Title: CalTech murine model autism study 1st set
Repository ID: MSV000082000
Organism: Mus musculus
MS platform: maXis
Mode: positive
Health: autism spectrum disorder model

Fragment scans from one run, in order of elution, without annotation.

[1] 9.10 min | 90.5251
vs [above 50% of base peak]	87.004,88.004
s [15-50%]	77.998,78.997

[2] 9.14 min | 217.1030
vs [above 50% of base peak]	217.104
s [15-50%]	135.928,151.938
m [4-15%]	113.072,115.967,123.083,133.929,133.952,176.943,192.963,193.973,199.057,210.879,211.026

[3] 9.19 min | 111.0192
vs [above 50% of base peak]	87.003,88.002,97.008,100.012
s [15-50%]	78.000,78.998,93.999,96.009
m [4-15%]	82.995,91.981,97.997,99.003,99.016

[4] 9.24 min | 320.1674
vs [above 50% of base peak]	184.074,291.167
s [15-50%]	89.061,99.114,112.993,151.097,153.947,186.189,240.096,256.015,261.993,273.167,279.068,282.163,287.068,300.171,309.665,312.160

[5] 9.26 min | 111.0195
vs [above 50% of base peak]	87.001,88.003,97.007,99.013,106.014
s [15-50%]	77.995,78.999,89.000,90.007,93.999,96.012,97.999,99.948,100.012,100.031,101.009,109.016
m [4-15%]	93.003

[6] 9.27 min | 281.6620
vs [above 50% of base peak]	83.084,85.098,105.111,118.032,118.920,156.886,161.054,190.962,210.966,211.943,215.923,221.139,226.952,228.972,233.069,233.933,240.047,265.909

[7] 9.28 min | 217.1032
vs [above 50% of base peak]	217.104
s [15-50%]	133.929
m [4-15%]	96.047,115.047,155.930,165.993,174.907,174.954,191.021,204.114

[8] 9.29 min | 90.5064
vs [above 50% of base peak]	87.003
s [15-50%]	77.998,78.998,82.996,83.996,88.003
m [4-15%]	79.018

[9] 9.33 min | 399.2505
vs [above 50% of base peak]	399.246
s [15-50%]	396.749,397.245
m [4-15%]	99.117,139.070,140.998,184.075,210.107,310.975,313.125,337.203,338.184,371.244,371.759,377.225,379.755,389.762,391.751

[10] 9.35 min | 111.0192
vs [above 50% of base peak]	87.004,88.002,97.009
s [15-50%]	77.998,78.989,80.001,83.996,96.009,98.912,99.009,100.011,106.013
m [4-15%]	77.986,79.001,98.000,102.952,109.019

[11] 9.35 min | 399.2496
vs [above 50% of base peak]	399.249
s [15-50%]	184.073,239.242
m [4-15%]	123.124,192.939,220.167,240.090,298.318,324.882,329.016,343.189,355.904,359.705,359.912,370.251,378.756,381.686,397.235

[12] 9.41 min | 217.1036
vs [above 50% of base peak]	217.101
m [4-15%]	98.973,132.964,133.932,135.909,140.993,151.936,152.972,158.006,166.984,167.028,172.962,176.952,192.960,196.122,205.110,210.980
w [below 4%]	174.978

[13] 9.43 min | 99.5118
vs [above 50% of base peak]	87.005,88.002,97.013
s [15-50%]	74.944,80.994,89.001,89.013,96.009

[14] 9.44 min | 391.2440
vs [above 50% of base peak]	184.074,391.247
m [4-15%]	105.009,109.109,125.001,148.061,154.125,186.075,198.977,199.097,212.102,214.098,242.086,253.069,314.140,370.119,371.272,371.737

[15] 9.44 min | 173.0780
vs [above 50% of base peak]	173.078
s [15-50%]	131.933
m [4-15%]	113.966,130.057,131.996,149.944,155.106,162.978

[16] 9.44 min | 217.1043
vs [above 50% of base peak]	217.104
s [15-50%]	174.110
m [4-15%]	98.974,128.095,133.930,134.888,135.930,143.960,146.995,174.987,176.952,178.111,196.108,203.997

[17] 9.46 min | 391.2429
vs [above 50% of base peak]	184.072,391.243
m [4-15%]	124.999,166.056,180.144,204.053,294.960,375.834,380.278,381.179
w [below 4%]	131.081,132.016,185.070,212.113,313.202,339.245,382.731,389.232

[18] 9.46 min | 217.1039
vs [above 50% of base peak]	217.104
m [4-15%]	133.929,140.996,151.931,172.978,174.945,192.950,193.992
w [below 4%]	195.997

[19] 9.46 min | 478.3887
vs [above 50% of base peak]	478.388
s [15-50%]	85.028
m [4-15%]	95.085,144.110,184.073,347.827,380.264
w [below 4%]	81.067,118.092,139.117,186.859,192.986,281.178,310.308,318.858,319.943,406.656,476.216

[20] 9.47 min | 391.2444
vs [above 50% of base peak]	184.073,391.245
m [4-15%]	125.002,254.176,339.255,371.264
w [below 4%]	91.055,126.002,162.943,210.154,215.103,223.065,249.000,277.145,312.175,349.984,371.748,372.274

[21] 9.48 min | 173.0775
vs [above 50% of base peak]	173.078
m [4-15%]	106.066,109.105,115.965,130.062,131.926,133.925,142.954,143.963,147.026,150.968

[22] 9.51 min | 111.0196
vs [above 50% of base peak]	88.003,97.009
s [15-50%]	78.994,101.013,106.013
m [4-15%]	87.005,88.033,91.006,92.987,93.998,98.002,98.014,99.013

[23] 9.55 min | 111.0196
vs [above 50% of base peak]	88.005
s [15-50%]	78.997,87.005,92.026,96.010,97.009,98.003,100.013
m [4-15%]	78.001,79.018,93.001,109.016

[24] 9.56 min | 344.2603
vs [above 50% of base peak]	344.261
s [15-50%]	240.268
m [4-15%]	129.068,135.116,136.074,157.100,163.073,173.921,199.100,209.015,255.217,267.922,283.227,298.246,327.234,327.258,336.760,342.199

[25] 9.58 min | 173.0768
vs [above 50% of base peak]	173.076
s [15-50%]	140.042
m [4-15%]	90.903,123.966,132.913,143.968,149.937,150.971,153.958,161.133
w [below 4%]	84.932

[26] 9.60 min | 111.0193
vs [above 50% of base peak]	87.003,88.004
s [15-50%]	77.998,78.996,91.007,97.010,99.015,109.018
m [4-15%]	79.015,82.994,83.995,88.997,96.006,98.012,98.994,100.010,101.015,111.021

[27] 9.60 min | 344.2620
vs [above 50% of base peak]	344.263
m [4-15%]	199.155,240.256,255.208,298.259,327.238,328.240
w [below 4%]	84.087,87.029,88.037,98.107,105.032,162.044,195.146,202.964,211.059,237.995,298.206

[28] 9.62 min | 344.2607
vs [above 50% of base peak]	344.261
s [15-50%]	240.271,342.179
m [4-15%]	80.948,95.083,110.070,162.909,187.102,241.273,244.103,255.213,284.153,284.964,296.822,300.248,323.159,327.230,331.222

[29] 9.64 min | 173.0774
vs [above 50% of base peak]	173.079
m [4-15%]	87.003,89.907,125.964,126.960,130.062,130.927,155.970,156.889

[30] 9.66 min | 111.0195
vs [above 50% of base peak]	77.997,87.004,97.998,100.013
s [15-50%]	74.930,78.997,83.995,88.005,90.990,96.009,97.006,97.933,99.011,108.996,109.020
m [4-15%]	90.008,93.999,98.944

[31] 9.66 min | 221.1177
vs [above 50% of base peak]	221.118
s [15-50%]	131.000,149.013,175.089
m [4-15%]	91.052,96.092,105.067,117.069,117.996,135.113,142.063,149.033,158.091,165.084,167.020,171.111,176.990,181.031

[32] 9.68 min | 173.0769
vs [above 50% of base peak]	173.078
m [4-15%]	90.903,113.962,130.932,131.044,131.929,132.887,133.995,143.081,156.883,159.989,170.945

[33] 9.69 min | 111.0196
vs [above 50% of base peak]	78.998,88.001,97.009
s [15-50%]	77.996,83.998,87.003,89.004,93.002,100.010,101.004,109.015
m [4-15%]	75.921,91.010,94.996,98.019,99.012,111.022

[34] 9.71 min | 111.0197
vs [above 50% of base peak]	78.003,87.005,88.002,97.009,100.009
s [15-50%]	78.996,82.996,89.000,97.998,99.011,101.012,106.018
m [4-15%]	84.944

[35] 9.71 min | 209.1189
vs [above 50% of base peak]	209.120
s [15-50%]	131.002,149.009
m [4-15%]	84.960,91.052,107.081,109.068,121.075,149.062,150.065,151.041,165.071,171.112,172.102,181.030,181.103,189.126,203.176

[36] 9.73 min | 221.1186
vs [above 50% of base peak]	221.119
s [15-50%]	131.002
m [4-15%]	79.053,112.989,145.054,149.012,163.086,184.102,212.112
w [below 4%]	80.999,81.068,100.992,133.031,165.020,181.087,181.115,193.104,197.113

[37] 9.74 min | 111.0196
vs [above 50% of base peak]	88.003,97.008,99.013,100.012
s [15-50%]	83.991,87.005,88.106,89.011,92.999,96.004,98.005,99.944,106.991,109.017

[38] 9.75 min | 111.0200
vs [above 50% of base peak]	78.999,97.005
s [15-50%]	82.998,83.996,87.006,88.007,90.987,98.000,99.012,100.013,109.017,111.023

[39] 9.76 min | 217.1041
vs [above 50% of base peak]	217.104
m [4-15%]	79.047,95.083,111.958,119.080,130.999,132.004,132.934,133.926,135.115,163.087,174.964,183.002,191.974,197.077,197.107,201.156,206.120

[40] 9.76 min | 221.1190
vs [above 50% of base peak]	221.119
s [15-50%]	131.000
m [4-15%]	148.046
w [below 4%]	81.069,105.070,129.072,133.100,135.037,150.048,158.066,161.042,162.069,166.084,170.071,173.061,174.061,186.090,198.966

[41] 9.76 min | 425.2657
vs [above 50% of base peak]	425.268
m [4-15%]	85.027,149.015,162.948,224.075,225.108,365.101,367.201,369.196,398.257,403.697,422.761
w [below 4%]	132.018,216.153,295.123,362.212,363.735,404.275

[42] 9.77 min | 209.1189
vs [above 50% of base peak]	209.119
s [15-50%]	131.002,149.012,150.069
m [4-15%]	91.053,92.052,95.084,117.065,131.088,149.069,150.102,159.134,164.970,181.105,185.128,186.037,187.148,197.098

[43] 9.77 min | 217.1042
vs [above 50% of base peak]	217.103
m [4-15%]	97.100,133.928,137.133,147.114,149.012,151.941,157.035,159.000,164.117,164.978,174.066,174.112,183.121,192.988,197.125,207.043,209.108

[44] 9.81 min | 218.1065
vs [above 50% of base peak]	105.067,161.992,164.986
s [15-50%]	79.056,82.078,93.055,100.968,121.098,137.131,151.035,166.999,168.984,184.986,189.012,194.967,209.045,211.028,218.109

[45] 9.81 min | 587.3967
vs [above 50% of base peak]	398.258
s [15-50%]	209.119,343.193,398.760
m [4-15%]	131.002,172.099,344.196,399.262,587.398
w [below 4%]	149.012,163.095,210.123,218.123,361.204,361.281,399.766,400.259,417.229

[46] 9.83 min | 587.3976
vs [above 50% of base peak]	398.257
s [15-50%]	209.119,398.760
m [4-15%]	131.002,343.194,399.262,400.258,587.397
w [below 4%]	344.201,361.203,361.274,407.244

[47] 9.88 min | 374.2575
vs [above 50% of base peak]	374.260
s [15-50%]	123.947,131.001,139.012,148.115,153.938,205.007,221.124,224.001,281.244,288.158,309.113,311.160,319.193,335.185,341.180,371.768,372.277

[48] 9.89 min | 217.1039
vs [above 50% of base peak]	217.103
m [4-15%]	115.958,121.102,131.088,132.002,133.932,135.924,144.005,151.945,156.940,167.007,179.154,191.971,192.938,192.977,197.116,206.064,206.133

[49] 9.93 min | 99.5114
vs [above 50% of base peak]	87.000,88.003,97.009
s [15-50%]	79.000,79.017,88.023,92.999
m [4-15%]	79.113

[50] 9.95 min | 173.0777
vs [above 50% of base peak]	173.079
s [15-50%]	133.930
m [4-15%]	113.936,130.980,131.062,132.957,155.153,159.156
w [below 4%]	149.953

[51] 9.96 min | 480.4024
vs [above 50% of base peak]	480.403
m [4-15%]	85.027,86.095,95.087,97.098,102.002,111.115,173.075,184.065,209.044,267.031,340.166,368.187,390.160,412.157,436.761,439.265,439.320

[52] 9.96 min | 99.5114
vs [above 50% of base peak]	82.995,88.006
s [15-50%]	78.999,92.942,96.008,98.006
m [4-15%]	88.998

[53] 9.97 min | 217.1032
vs [above 50% of base peak]	217.103
m [4-15%]	98.968,118.075,118.997,133.931,135.924,151.943,175.968,176.991,183.094,191.967,206.125,207.162
w [below 4%]	174.906

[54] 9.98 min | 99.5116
vs [above 50% of base peak]	87.003
s [15-50%]	88.000

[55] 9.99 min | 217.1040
vs [above 50% of base peak]	217.106
m [4-15%]	135.924,136.070,140.000,151.939,154.936,183.078,197.119,203.013
w [below 4%]	134.838,174.908,181.025

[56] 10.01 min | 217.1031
vs [above 50% of base peak]	217.103
m [4-15%]	80.945,133.060,133.928,135.885,169.952,171.117,174.963,175.959,177.107,185.038,192.117,192.969

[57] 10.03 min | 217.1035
vs [above 50% of base peak]	217.103
s [15-50%]	133.930
m [4-15%]	116.989,135.927,151.933,156.894,160.102,184.926,206.981

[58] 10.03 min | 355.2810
vs [above 50% of base peak]	355.284
m [4-15%]	114.971,141.114,184.071,184.958,185.072,185.897,189.115,228.978,230.142,244.869,253.843,262.258,283.929,313.288,331.311,332.294,332.685

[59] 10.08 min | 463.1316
vs [above 50% of base peak]	125.000,184.075,223.061
s [15-50%]	84.917,85.101,281.048,298.980,299.056,300.056,303.093,364.742,372.707,410.761,426.246,430.201,435.738,447.225,461.309

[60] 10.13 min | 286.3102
vs [above 50% of base peak]	286.311
s [15-50%]	243.883
m [4-15%]	80.946,97.104,168.006,186.103,204.904,216.923,230.859,239.144,261.885,263.893,284.281,284.322
w [below 4%]	225.914

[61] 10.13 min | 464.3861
vs [above 50% of base peak]	464.386
s [15-50%]	184.074
m [4-15%]	85.027,86.098,93.071,95.089,124.998,183.039,210.967,228.985,316.995,335.005,339.288,340.296,401.228,419.246
w [below 4%]	224.057,315.184

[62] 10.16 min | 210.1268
vs [above 50% of base peak]	210.125
s [15-50%]	131.000
m [4-15%]	81.069,85.093,95.087,132.010,135.114,149.011,163.146,167.023,174.104,187.120,201.122
w [below 4%]	98.977,109.102,113.094,167.973,193.124

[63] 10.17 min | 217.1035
vs [above 50% of base peak]	217.104
s [15-50%]	133.930
m [4-15%]	79.053,90.978,134.067,155.016,158.991,163.147,164.991,174.973,175.068,192.024,213.080
w [below 4%]	80.946,116.983,151.942,153.939,176.990

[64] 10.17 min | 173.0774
vs [above 50% of base peak]	173.079
s [15-50%]	163.969
m [4-15%]	98.060,130.930,132.891,148.940,149.957,151.937,155.968,165.010,167.947

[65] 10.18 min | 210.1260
vs [above 50% of base peak]	210.127
s [15-50%]	131.001,149.011,150.068
m [4-15%]	105.068,107.084,108.084,122.104,126.968,148.985,152.105,154.083,167.020,168.074,170.187,173.136,195.120,201.125

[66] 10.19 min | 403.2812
vs [above 50% of base peak]	403.283
m [4-15%]	85.029,160.088,184.076,184.205,206.044,209.015,210.960,243.096,267.111,292.105,332.147,335.011,377.211,382.207,400.771,401.269,401.291

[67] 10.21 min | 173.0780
vs [above 50% of base peak]	173.078
s [15-50%]	130.061
m [4-15%]	90.905,90.943,113.961,132.908,133.925,154.956,155.976
w [below 4%]	123.968,132.016,149.929

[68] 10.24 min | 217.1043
vs [above 50% of base peak]	217.102
m [4-15%]	115.955,133.930,135.925,151.942,175.099,201.165
w [below 4%]	139.989

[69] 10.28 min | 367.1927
vs [above 50% of base peak]	367.194
m [4-15%]	80.943,135.117,143.018,150.140,168.030,204.887,209.134,209.856,214.250,269.087,281.104,285.010,290.042,296.057,344.934,365.164,365.382

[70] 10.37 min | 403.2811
vs [above 50% of base peak]	403.282
s [15-50%]	343.192
m [4-15%]	135.122,217.161,285.115,356.206,361.162,361.202,363.168,367.196,371.745,392.783,401.144,401.356,401.708
w [below 4%]	85.028,103.035,247.070

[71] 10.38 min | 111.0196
vs [above 50% of base peak]	78.998,88.003
s [15-50%]	79.016,83.997,87.004,89.001,97.008,100.012,106.018,109.020
m [4-15%]	91.009,98.996,111.016

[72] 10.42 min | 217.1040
vs [above 50% of base peak]	217.102
s [15-50%]	133.938,191.975
m [4-15%]	83.084,111.119,131.000,135.926,153.938,175.917,176.952,198.118,207.130

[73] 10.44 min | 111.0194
vs [above 50% of base peak]	88.003,97.009
s [15-50%]	78.997,87.001,98.009,100.011
m [4-15%]	83.994,101.086,106.012,109.017

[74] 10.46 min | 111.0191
vs [above 50% of base peak]	88.002,97.009
s [15-50%]	78.997,87.003,91.002,99.011,100.014,106.013
m [4-15%]	83.062,84.077,84.999,89.000,97.997,99.948,107.013,111.019
